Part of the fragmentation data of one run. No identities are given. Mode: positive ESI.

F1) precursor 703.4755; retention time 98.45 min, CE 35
[251.0964,83]|[265.2376,108]
[315.1327,74]|[317.2628,301]
[335.3555,308]|[351.1105,97]
[353.2676,323]|[373.2967,181]
[392.2539,72]|[407.3087,61]
[409.2984,521]|[463.2650,128]
[491.4445,78]|[503.4880,94]
[531.3157,75]|[545.3800,230]
[546.5986,135]|[547.4921,65]
[561.3165,63]|[563.2689,93]
[567.2818,215]|[568.1823,67]
[572.5269,65]|[585.9457,66]
[588.3977,93]|[589.4968,513]
[590.3341,63]|[602.5577,180]
[603.5565,970]|[604.4644,260]
[633.4519,102]|[641.5714,68]
[668.4762,62]|[671.5732,76]
[685.4920,1000]|[686.4334,220]

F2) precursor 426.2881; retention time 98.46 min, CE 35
[140.9746,63]|[142.9227,105]
[148.1738,81]|[166.1463,164]
[170.0817,34]|[188.0313,144]
[226.1172,44]|[229.2267,121]
[243.2190,41]|[250.1435,101]
[261.2645,149]|[281.3400,313]
[287.2296,68]|[295.1954,106]
[299.2252,48]|[332.3582,57]
[335.3855,104]|[337.2419,141]
[343.1014,83]|[356.9608,105]
[369.2370,44]|[377.0694,215]
[379.6648,199]|[389.8374,97]
[395.4254,264]|[398.2283,239]
[406.1377,108]|[408.2204,1000]
[409.3853,257]

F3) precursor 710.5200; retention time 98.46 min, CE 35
[248.8054,119]|[275.1829,160]
[313.2836,162]|[349.3326,148]
[351.3770,98]|[369.4173,158]
[375.2697,201]|[433.3953,110]
[445.3964,381]|[449.4227,298]
[453.3465,239]|[461.4811,171]
[463.4431,436]|[475.5585,119]
[501.2726,106]|[507.4464,138]
[515.4658,302]|[524.0474,140]
[525.5322,205]|[527.6124,500]
[529.2643,208]|[543.5720,1000]
[545.4518,397]|[561.4487,365]
[577.3940,128]|[625.5499,595]
[643.4439,966]|[654.6498,129]
[657.1898,154]|[661.3120,615]
[664.4888,211]|[665.4877,444]
[675.3260,149]|[691.8686,99]
[692.4846,436]|[693.4515,117]

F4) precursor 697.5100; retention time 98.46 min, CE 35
[247.8897,105]|[271.1396,97]
[275.2391,211]|[331.3484,150]
[340.8956,114]|[392.9984,226]
[409.9323,120]|[431.2027,115]
[441.3687,215]|[451.5109,312]
[464.1219,97]|[478.0995,175]
[486.4426,128]|[497.5609,183]
[525.3821,245]|[536.5008,273]
[544.4141,120]|[545.5743,199]
[546.3734,144]|[551.8701,88]
[555.2862,103]|[573.0779,202]
[600.7913,112]|[612.4511,90]
[623.8707,140]|[644.3403,698]
[648.4358,112]|[651.6059,341]
[661.5799,270]|[662.9620,271]
[665.6195,600]|[666.5632,1000]
[669.8139,140]|[677.9603,115]
[679.3177,172]|[681.9025,150]

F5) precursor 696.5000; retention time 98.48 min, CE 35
[199.1257,77]|[328.6727,57]
[336.1584,83]|[349.3121,64]
[405.3172,78]|[427.3254,41]
[449.4158,80]|[468.3593,91]
[503.3516,67]|[517.9390,102]
[525.1305,33]|[525.7653,68]
[533.6206,44]|[537.3994,49]
[541.5001,63]|[543.4756,58]
[545.5435,302]|[561.0908,52]
[573.6965,38]|[576.9850,37]
[608.6706,71]|[609.3833,105]
[621.4697,68]|[624.9969,126]
[627.4898,49]|[629.4020,67]
[642.4957,51]|[643.5874,291]
[647.4167,90]|[660.6381,157]
[661.5211,130]|[664.2642,1000]
[665.4141,454]|[678.0834,274]
[678.8326,40]|[679.7767,74]

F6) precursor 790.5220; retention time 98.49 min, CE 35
[491.3129,49]|[529.3248,27]
[531.4301,34]|[604.8096,24]
[613.4374,93]|[614.4809,91]
[631.4057,102]|[632.4398,223]
[654.3879,254]|[672.3161,237]
[674.5643,25]|[736.4485,129]
[753.6696,61]|[754.5133,572]
[759.5585,28]|[772.3554,1000]
[773.4520,77]

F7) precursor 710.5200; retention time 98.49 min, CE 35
[255.3033,66]|[269.2022,139]
[330.8292,162]|[349.3674,244]
[351.2897,405]|[363.4478,99]
[365.3445,129]|[371.3608,71]
[415.3761,91]|[423.3187,146]
[433.4367,138]|[449.5524,400]
[459.3314,107]|[463.3237,722]
[465.2148,77]|[491.4486,237]
[515.6226,140]|[521.6566,181]
[525.4684,101]|[527.5750,73]
[543.2990,1000]|[545.5309,687]
[557.5246,77]|[561.8158,70]
[589.2399,83]|[608.5742,178]
[609.5741,102]|[623.3934,90]
[625.5717,468]|[643.3903,551]
[657.6274,71]|[661.4513,420]
[664.4443,427]|[665.5401,256]
[675.1788,108]|[692.5822,649]

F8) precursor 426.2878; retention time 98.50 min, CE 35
[131.1271,192]|[153.0368,161]
[162.0331,76]|[165.9440,412]
[175.1014,82]|[179.1617,142]
[211.0445,117]|[217.0145,78]
[261.1679,162]|[280.9744,168]
[286.3217,155]|[287.3144,70]
[314.1075,158]|[324.2715,122]
[325.1606,68]|[337.2836,161]
[339.2899,353]|[341.1154,307]
[342.4078,92]|[356.3724,156]
[357.0998,315]|[361.1835,106]
[363.4478,102]|[368.3112,273]
[370.4400,149]|[372.9012,91]
[374.6957,106]|[380.0896,186]
[385.2356,133]|[390.8997,550]
[394.4464,205]|[395.4133,333]
[401.0254,105]|[407.2094,230]
[408.3202,1000]|[409.2326,469]

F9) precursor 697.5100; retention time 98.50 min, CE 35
[335.3281,242]|[383.3645,201]
[455.1415,438]|[464.3022,809]
[491.4798,349]|[510.5347,660]
[515.5286,181]|[530.4491,381]
[537.5762,321]|[547.5261,390]
[581.3622,269]|[587.4331,710]
[598.7044,241]|[599.6601,694]
[607.6183,448]|[608.7194,527]
[610.2886,481]|[615.5727,638]
[624.5624,390]|[633.2325,290]
[641.5039,777]|[644.3292,1000]
[648.2514,421]|[654.6140,509]
[661.6290,440]|[665.5364,655]
[666.7360,480]|[679.0853,709]

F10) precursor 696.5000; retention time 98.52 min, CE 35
[234.1384,37]|[331.3006,37]
[349.2689,110]|[354.3369,70]
[360.1459,25]|[423.6877,42]
[452.6794,93]|[463.0255,85]
[463.7109,68]|[474.0992,38]
[503.7939,29]|[513.4280,30]
[521.5783,41]|[525.7105,29]
[542.9866,150]|[543.6588,56]
[561.3505,48]|[573.4564,40]
[593.7652,21]|[607.7889,41]
[608.4176,27]|[609.6108,82]
[619.0877,62]|[625.7187,37]
[628.9274,33]|[638.6664,21]
[643.1668,258]|[645.3723,82]
[650.2331,32]|[660.7022,35]
[661.4692,54]|[663.4598,107]
[664.4733,666]|[665.3903,1000]
[669.2444,39]|[678.9631,161]

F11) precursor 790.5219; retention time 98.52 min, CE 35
[391.9301,28]|[491.4031,40]
[531.4095,23]|[551.2796,20]
[613.4148,106]|[614.3947,146]
[631.7111,335]|[632.3560,194]
[649.7759,61]|[654.4460,506]
[672.3749,308]|[722.8257,22]
[736.5145,134]|[753.2473,63]
[754.4230,685]|[772.3256,1000]
[773.0739,108]|[773.7138,50]

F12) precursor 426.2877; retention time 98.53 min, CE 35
[135.1541,88]|[144.8361,88]
[165.9787,298]|[167.0942,60]
[183.0635,36]|[194.9858,51]
[203.0882,134]|[232.0802,43]
[237.2771,79]|[253.1082,69]
[261.0425,252]|[265.1210,27]
[266.2047,45]|[280.2110,40]
[296.1885,47]|[315.1847,71]
[319.9873,46]|[333.3987,64]
[339.3614,236]|[342.8375,51]
[346.3631,35]|[357.3863,28]
[359.2581,47]|[375.3354,78]
[377.3587,28]|[380.1657,317]
[381.2704,131]|[385.3388,29]
[390.3703,75]|[391.4111,85]
[395.0377,251]|[396.3073,28]
[403.2383,73]|[405.4235,29]
[407.9829,1000]|[409.4856,167]

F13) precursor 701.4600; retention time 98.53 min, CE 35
[204.1812,50]|[251.2122,37]
[277.1021,43]|[291.2213,54]
[335.2482,278]|[349.2883,68]
[351.3349,158]|[366.8636,60]
[367.7759,67]|[389.3621,263]
[391.3949,336]|[407.3652,210]
[416.8696,51]|[423.0961,41]
[457.9716,80]|[490.4709,34]
[493.6023,37]|[531.3221,63]
[562.7447,155]|[575.4711,86]
[576.2947,61]|[580.6314,54]
[587.4872,766]|[588.8289,218]
[589.6070,281]|[590.6009,98]
[595.1603,43]|[599.3295,91]
[601.4516,1000]|[603.3901,959]
[604.8267,120]|[615.9637,56]
[619.5198,139]|[629.9011,61]
[674.1552,128]|[683.5984,896]

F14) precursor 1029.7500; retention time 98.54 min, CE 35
[392.1657,65]|[549.6495,110]
[571.7542,166]|[579.4702,54]
[685.5284,77]|[687.7742,37]
[693.4854,58]|[699.4600,692]
[701.5236,599]|[702.7841,71]
[703.7979,426]|[704.8505,173]
[717.5921,1000]|[718.3059,157]
[719.6573,225]|[721.4302,247]
[732.5902,197]|[736.5220,51]
[739.7429,72]|[912.8337,145]
[915.8409,260]|[917.7424,68]
[929.3804,361]|[931.9084,100]
[943.7816,294]|[959.9070,99]
[1011.7142,152]

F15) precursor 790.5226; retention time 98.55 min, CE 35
[353.2634,33]|[447.0824,48]
[465.3366,44]|[491.3889,38]
[523.3998,33]|[572.4172,28]
[614.4692,62]|[631.3810,111]
[632.3397,544]|[649.5052,25]
[654.4611,786]|[672.2906,208]
[705.1947,52]|[735.6667,109]
[736.5004,80]|[754.4077,708]
[771.7162,84]|[772.3687,1000]
[773.3388,21]

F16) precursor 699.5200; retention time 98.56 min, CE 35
[255.2724,977]|[291.1017,478]
[333.3282,699]|[351.3962,412]
[367.0519,230]|[384.8841,932]
[405.2840,1000]|[498.3345,214]
[506.1390,271]|[527.5359,468]
[546.4120,566]|[551.1238,362]
[598.6733,412]|[601.4359,435]
[613.6932,303]|[629.5117,231]
[650.2275,231]|[663.4156,542]
[680.6735,809]|[681.5186,802]

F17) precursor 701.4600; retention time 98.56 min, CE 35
[317.3538,73]|[333.2145,729]
[335.3027,241]|[389.3783,637]
[391.3175,459]|[405.2552,139]
[407.3389,198]|[423.4479,106]
[463.4833,71]|[472.4393,65]
[495.5430,83]|[503.5030,124]
[512.6719,72]|[529.6750,70]
[560.8793,65]|[561.5972,78]
[562.6675,96]|[572.6027,77]
[573.3484,83]|[575.5367,84]
[587.6472,390]|[588.4540,93]
[589.4755,388]|[597.7291,65]
[601.4666,1000]|[602.6232,136]
[603.5958,827]|[616.1758,71]
[619.6718,282]|[641.4088,96]
[665.4846,222]|[673.0288,85]
[682.4866,97]|[683.2165,507]
[683.8599,408]|[684.5279,277]

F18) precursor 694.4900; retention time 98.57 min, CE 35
[607.4284,41]|[641.4671,24]
[663.3329,1000]

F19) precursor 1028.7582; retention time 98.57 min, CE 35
[472.1521,41]|[525.2157,150]
[559.5020,67]|[585.6936,74]
[683.7921,243]|[685.5264,154]
[686.4799,45]|[687.4804,140]
[697.5786,457]|[699.6448,1000]
[701.3915,405]|[702.2510,49]
[703.7194,471]|[704.7070,62]
[717.7277,802]|[719.5812,327]
[721.5380,203]|[735.7640,199]
[745.7580,70]|[759.6057,76]
[794.9170,149]|[901.8076,86]
[916.0370,45]|[931.5212,139]
[943.6886,234]|[969.8083,87]
[991.9155,105]|[1011.6576,176]

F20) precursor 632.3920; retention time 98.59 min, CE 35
[491.3932,335]|[614.3705,1000]

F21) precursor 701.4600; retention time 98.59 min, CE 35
[323.3272,89]|[333.3320,273]
[335.1409,482]|[351.3645,74]
[355.3781,68]|[367.4469,99]
[386.8057,111]|[389.3583,264]
[391.3920,210]|[407.3506,170]
[433.3216,98]|[489.7280,173]
[503.3591,208]|[527.1973,70]
[528.5933,89]|[543.6652,101]
[559.4847,74]|[561.8198,100]
[575.5579,143]|[587.4860,545]
[588.4067,72]|[589.4998,243]
[590.5324,222]|[601.4791,853]
[602.3103,161]|[603.5261,1000]
[604.5743,129]|[610.6307,72]
[616.7257,123]|[619.6059,263]
[651.2216,123]|[657.6740,207]
[665.6199,130]|[683.1566,458]
[683.9266,407]|[684.7731,218]

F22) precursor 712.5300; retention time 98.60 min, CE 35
[269.2958,57]|[351.3813,105]
[383.4011,142]|[423.9253,92]
[434.6577,81]|[446.2303,158]
[459.7194,63]|[463.1960,199]
[464.2325,181]|[465.3630,68]
[494.4824,81]|[505.4336,1000]
[515.5267,76]|[519.1371,71]
[521.5242,108]|[523.1467,199]
[525.3461,60]|[526.6479,77]
[527.4354,91]|[533.7317,130]
[535.6993,58]|[544.3694,117]
[545.5025,937]|[547.4316,175]
[559.5025,84]|[563.5078,337]
[576.2805,83]|[626.6957,90]
[627.5162,707]|[641.4837,190]
[644.8146,215]|[645.4891,672]
[659.1051,70]|[659.7115,144]
[677.2255,239]|[694.4630,92]

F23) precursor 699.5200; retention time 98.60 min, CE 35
[309.2470,64]|[333.0072,161]
[349.3761,156]|[350.8578,79]
[385.4020,153]|[387.4435,104]
[398.9905,86]|[403.4269,104]
[410.2295,72]|[413.3247,126]
[433.1110,72]|[448.7385,112]
[486.9849,141]|[507.5521,188]
[527.4494,381]|[538.2676,112]
[545.0234,76]|[563.5999,379]
[583.9059,64]|[600.5156,114]
[601.4145,126]|[607.4044,91]
[611.8664,126]|[613.7195,128]
[626.5304,69]|[631.2925,66]
[637.3762,91]|[646.7823,200]
[653.6602,79]|[654.5733,83]
[663.2512,169]|[664.3547,63]
[671.7120,96]|[681.4937,1000]
[682.6304,193]|[699.5244,196]

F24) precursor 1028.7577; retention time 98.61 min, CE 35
[561.7327,338]|[562.6514,310]
[584.8422,168]|[603.7207,314]
[685.5992,947]|[699.5768,736]
[703.7935,361]|[717.6455,717]
[719.2903,155]|[735.7850,1000]
[841.3395,465]|[891.8009,95]
[944.0784,156]|[995.3447,196]
[1011.5535,176]

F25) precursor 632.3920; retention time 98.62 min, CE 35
[491.3621,256]|[613.9525,122]
[614.5555,1000]

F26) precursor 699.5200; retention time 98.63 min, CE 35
[222.1506,100]|[229.7681,138]
[241.1865,109]|[301.3304,224]
[329.9472,521]|[358.4177,130]
[369.2695,351]|[403.3341,222]
[405.3317,442]|[471.4604,545]
[483.2252,138]|[489.3311,118]
[495.3048,885]|[506.3452,99]
[527.6028,339]|[528.7732,109]
[534.0738,544]|[545.8700,696]
[546.5008,237]|[557.0643,105]
[560.7319,459]|[571.5544,776]
[583.1935,211]|[586.2606,247]
[598.2246,329]|[600.3785,655]
[612.0318,1000]|[613.6323,118]
[614.5238,862]|[633.3769,398]
[646.4778,120]|[653.4334,458]
[664.4334,751]|[681.3625,940]
[682.0891,214]|[682.7686,231]

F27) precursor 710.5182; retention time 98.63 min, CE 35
[351.3464,81]|[354.3579,79]
[385.0991,67]|[414.3093,66]
[435.4395,149]|[451.6597,63]
[463.4323,105]|[464.4515,203]
[470.5711,97]|[505.4702,613]
[515.6042,57]|[518.3484,88]
[523.2288,234]|[527.3826,55]
[530.4083,70]|[531.8627,165]
[532.5859,101]|[542.9549,100]
[544.6544,323]|[545.4745,1000]
[559.5221,82]|[563.3440,424]
[565.4484,93]|[577.4521,94]
[626.2475,108]|[627.5407,690]
[641.5881,65]|[644.4621,124]
[645.5015,197]|[659.3851,317]
[661.7429,78]|[662.7578,57]
[663.7027,68]|[677.2388,717]
[693.5613,86]|[694.7060,64]

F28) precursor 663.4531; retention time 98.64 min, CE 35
[551.2921,640]|[607.3709,1000]

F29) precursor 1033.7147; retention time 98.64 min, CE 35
[353.3475,87]|[575.7229,41]
[699.7560,23]|[701.4201,45]
[702.4437,54]|[703.5731,1000]
[704.6124,34]|[717.7302,33]
[721.5639,536]|[736.6687,42]
[933.8428,76]|[934.9381,34]
[1015.8209,60]

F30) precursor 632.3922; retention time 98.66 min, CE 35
[491.4258,339]|[614.4593,1000]

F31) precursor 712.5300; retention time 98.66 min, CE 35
[309.0912,99]|[351.4190,218]
[369.4053,107]|[394.4389,81]
[407.4844,73]|[434.7944,126]
[449.3810,129]|[463.3198,382]
[464.3463,118]|[465.2843,247]
[473.5333,87]|[505.3162,874]
[521.3229,78]|[523.4219,171]
[537.0253,127]|[543.5458,133]
[544.5854,273]|[545.5280,605]
[547.5228,208]|[563.4789,483]
[573.6837,73]|[606.6978,99]
[609.1835,98]|[626.4684,139]
[627.6527,557]|[644.6796,161]
[645.5514,735]|[649.2620,100]
[658.9672,101]|[659.6144,205]
[662.3934,154]|[663.3824,129]
[677.2468,1000]|[680.4198,104]
[693.7316,86]|[694.7952,145]

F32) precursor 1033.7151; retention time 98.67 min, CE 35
[353.1959,23]|[545.4575,20]
[603.5246,25]|[687.7001,32]
[702.4113,27]|[703.5639,1000]
[704.5970,35]|[721.5014,598]
[933.8130,31]

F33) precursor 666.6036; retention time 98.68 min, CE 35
[271.1425,47]|[311.2709,45]
[329.0371,123]|[336.1777,174]
[391.3137,109]|[392.7014,65]
[401.3260,93]|[428.4081,108]
[441.5029,85]|[445.4594,93]
[455.4738,144]|[467.1952,147]
[473.1881,245]|[489.1731,182]
[493.4099,48]|[498.1939,95]
[505.2739,70]|[515.3049,61]
[518.2518,73]|[542.5673,49]
[552.6973,78]|[553.4123,203]
[554.3909,1000]|[579.2955,179]
[581.1367,204]|[599.3965,85]
[607.6732,57]|[609.9640,332]
[610.7248,115]|[617.5425,297]
[624.8740,238]|[629.9303,245]
[631.4103,88]|[638.5195,105]
[648.3130,631]|[649.6426,345]

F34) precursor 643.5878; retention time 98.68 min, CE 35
[220.9231,50]|[223.9701,44]
[289.0806,59]|[307.0783,48]
[353.3263,42]|[363.0745,37]
[372.1126,218]|[393.4119,72]
[401.1901,56]|[403.2436,42]
[431.7452,64]|[439.2502,130]
[454.7660,56]|[456.1011,53]
[459.3452,80]|[460.3168,66]
[471.3845,73]|[490.9114,91]
[501.8996,173]|[511.3764,110]
[515.1818,69]|[516.0065,47]
[531.6053,41]|[540.5111,41]
[541.5445,40]|[545.6526,112]
[549.4344,43]|[571.2397,138]
[573.6213,49]|[582.2708,35]
[586.9203,100]|[594.2775,60]
[607.5474,80]|[608.3649,68]
[625.4871,1000]|[626.7147,94]

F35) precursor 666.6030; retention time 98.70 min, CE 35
[268.8893,370]|[314.1319,100]
[338.7897,186]|[367.3212,107]
[369.3567,170]|[390.4359,100]
[419.3107,749]|[430.8579,136]
[438.9697,113]|[473.4362,73]
[478.3650,95]|[507.1838,239]
[531.6647,89]|[552.7154,122]
[554.5620,153]|[557.4916,121]
[585.0655,195]|[592.7414,297]
[595.2673,120]|[599.5205,284]
[605.9864,60]|[609.6686,384]
[610.5683,1000]|[613.2913,106]
[617.4186,239]|[623.8578,337]
[631.2388,362]|[643.2242,408]
[648.4796,719]

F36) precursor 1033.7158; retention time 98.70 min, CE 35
[353.6665,50]|[463.3314,34]
[565.7289,22]|[603.5906,57]
[621.8060,27]|[703.5820,1000]
[704.7484,57]|[721.4841,564]
[722.7452,51]|[875.7135,65]
[933.8367,101]|[1015.1625,29]

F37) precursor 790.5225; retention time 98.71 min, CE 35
[369.1100,23]|[479.3118,23]
[492.4918,52]|[548.2602,85]
[551.3347,23]|[565.1841,30]
[573.1611,34]|[592.3914,49]
[606.7309,35]|[614.7098,222]
[615.6152,83]|[631.6091,36]
[632.4792,117]|[633.3452,131]
[655.2772,299]|[673.2077,291]
[685.4519,51]|[691.3640,56]
[700.0715,56]|[737.4401,209]
[744.8467,51]|[755.0963,301]
[755.7465,118]|[772.3541,34]
[773.3912,1000]|[774.3264,240]

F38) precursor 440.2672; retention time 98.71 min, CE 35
[133.0665,92]|[165.1005,42]
[173.0692,35]|[183.1750,36]
[185.0196,27]|[187.2404,38]
[197.1528,37]|[203.1945,56]
[211.0901,28]|[241.0062,89]
[255.1468,94]|[281.0635,121]
[287.1696,55]|[293.2755,64]
[295.2986,100]|[316.3470,38]
[345.1765,94]|[351.1232,99]
[353.0934,107]|[355.0569,132]
[357.3613,71]|[365.3988,37]
[373.2451,200]|[379.3097,52]
[381.2773,100]|[383.3118,103]
[386.9076,132]|[391.0777,99]
[393.2410,160]|[393.9414,33]
[396.1697,25]|[404.3636,269]
[405.3056,78]|[421.4677,630]
[422.2411,1000]|[423.3984,280]

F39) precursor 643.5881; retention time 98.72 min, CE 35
[192.7668,207]|[209.0930,68]
[273.2361,83]|[315.3596,547]
[351.1793,234]|[356.0367,168]
[372.3990,120]|[391.3761,198]
[402.0894,121]|[433.2475,77]
[471.5729,947]|[477.5756,132]
[521.4293,224]|[557.3040,130]
[580.2873,184]|[595.4704,228]
[625.5716,1000]

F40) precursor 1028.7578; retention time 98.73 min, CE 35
[317.2337,114]|[357.7941,61]
[554.1263,67]|[586.4528,150]
[616.3687,93]|[682.7186,32]
[683.6450,125]|[685.9075,87]
[687.6278,36]|[688.4735,82]
[698.9850,382]|[699.6857,80]
[701.6133,293]|[702.3830,47]
[703.7545,28]|[715.4789,115]
[716.7936,1000]|[717.7731,399]
[733.5297,44]|[914.8936,157]
[942.7703,40]|[943.4529,187]
[953.6146,28]|[972.9163,61]

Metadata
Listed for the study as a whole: food metagenome, blank sample
Instrument: LTQ-FT (Thermo Fisher Scientific)
This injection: food: Tofu; organism: food metagenome
Data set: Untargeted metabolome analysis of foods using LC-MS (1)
